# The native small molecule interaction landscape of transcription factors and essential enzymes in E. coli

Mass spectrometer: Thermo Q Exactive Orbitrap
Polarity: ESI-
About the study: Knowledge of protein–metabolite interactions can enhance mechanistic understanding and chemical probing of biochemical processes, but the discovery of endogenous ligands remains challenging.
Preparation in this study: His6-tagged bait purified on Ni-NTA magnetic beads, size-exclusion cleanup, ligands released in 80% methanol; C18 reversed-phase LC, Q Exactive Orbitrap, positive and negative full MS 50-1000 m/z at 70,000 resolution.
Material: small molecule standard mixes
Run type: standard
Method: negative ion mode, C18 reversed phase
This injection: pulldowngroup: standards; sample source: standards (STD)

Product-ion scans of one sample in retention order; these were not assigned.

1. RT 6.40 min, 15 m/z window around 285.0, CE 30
[103.0, 13]
[119.0, 15]
[131.0, 52]
[132.0, 8]
[133.0, 19]
[147.0, 100]
[159.0, 29]
[160.0, 5]
[161.0, 11]
[175.0, 82]
[276.9, 4]
[283.3, 23]
[284.3, 5]
[285.0, 9]

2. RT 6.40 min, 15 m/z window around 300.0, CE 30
[119.0, 14]
[147.0, 100]
[175.0, 78]

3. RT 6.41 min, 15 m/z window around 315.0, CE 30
[62.0, 25]
[119.0, 18]
[123.0, 10]
[147.0, 95]
[151.0, 35]
[161.0, 14]
[175.0, 71]
[178.9, 23]
[183.0, 61]
[184.0, 10]
[189.0, 10]
[191.9, 16]
[311.2, 100]
[312.2, 21]

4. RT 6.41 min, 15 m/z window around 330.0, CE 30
[69.0, 6]
[87.0, 5]
[119.0, 8]
[147.0, 23]
[175.0, 13]
[183.0, 69]
[184.0, 10]
[311.3, 8]
[325.2, 100]
[326.2, 22]
[327.2, 7]
[327.3, 34]
[328.3, 10]
[329.3, 12]

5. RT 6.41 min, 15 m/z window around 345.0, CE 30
[57.0, 12]
[87.0, 16]
[147.0, 36]
[175.0, 19]
[181.0, 12]
[183.0, 71]
[184.0, 10]
[220.9, 13]
[238.9, 11]
[266.9, 12]
[310.9, 19]
[339.2, 100]
[339.3, 13]
[340.2, 16]

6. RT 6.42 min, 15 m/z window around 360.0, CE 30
[119.0, 39]
[131.0, 29]
[133.0, 18]
[147.0, 100]
[159.0, 21]
[164.9, 29]
[175.0, 81]
[196.9, 25]
[220.9, 24]
[236.9, 33]
[264.9, 45]
[280.9, 17]
[308.9, 17]
[326.9, 51]

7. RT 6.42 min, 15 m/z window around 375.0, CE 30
[57.0, 4]
[87.0, 4]
[119.0, 12]
[147.0, 100]
[175.0, 79]
[196.9, 8]
[210.1, 8]
[236.9, 13]
[264.9, 18]
[280.9, 5]
[304.9, 14]
[308.9, 5]
[326.9, 9]
[340.9, 4]

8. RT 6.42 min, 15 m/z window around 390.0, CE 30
[57.0, 34]
[59.0, 18]
[87.0, 32]
[105.0, 17]
[119.0, 37]
[131.0, 25]
[147.0, 100]
[149.0, 18]
[161.0, 21]
[175.0, 71]
[232.9, 27]
[236.9, 25]
[264.9, 52]
[385.2, 25]

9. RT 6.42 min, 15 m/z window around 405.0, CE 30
[119.0, 17]
[121.0, 23]
[131.0, 25]
[147.0, 100]
[149.0, 29]
[159.0, 14]
[164.9, 16]
[175.0, 73]
[222.9, 12]
[248.9, 18]
[250.9, 17]
[276.9, 20]
[278.9, 19]
[389.3, 10]

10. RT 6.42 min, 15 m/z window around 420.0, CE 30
[119.0, 9]
[131.0, 18]
[133.0, 7]
[136.9, 6]
[147.0, 97]
[159.0, 13]
[161.0, 8]
[164.9, 13]
[175.0, 100]
[176.0, 5]
[248.9, 5]
[276.9, 10]
[288.9, 7]
[304.9, 14]

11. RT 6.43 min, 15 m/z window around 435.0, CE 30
[119.0, 9]
[147.0, 97]
[175.0, 100]
[264.9, 4]
[304.9, 18]
[382.9, 3]

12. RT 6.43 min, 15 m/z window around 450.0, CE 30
[119.0, 18]
[147.0, 100]
[175.0, 84]
[236.9, 26]
[264.9, 36]
[280.9, 11]
[310.9, 15]
[325.2, 14]
[354.9, 16]
[366.9, 21]
[382.9, 18]
[389.3, 14]
[410.9, 14]
[424.9, 17]
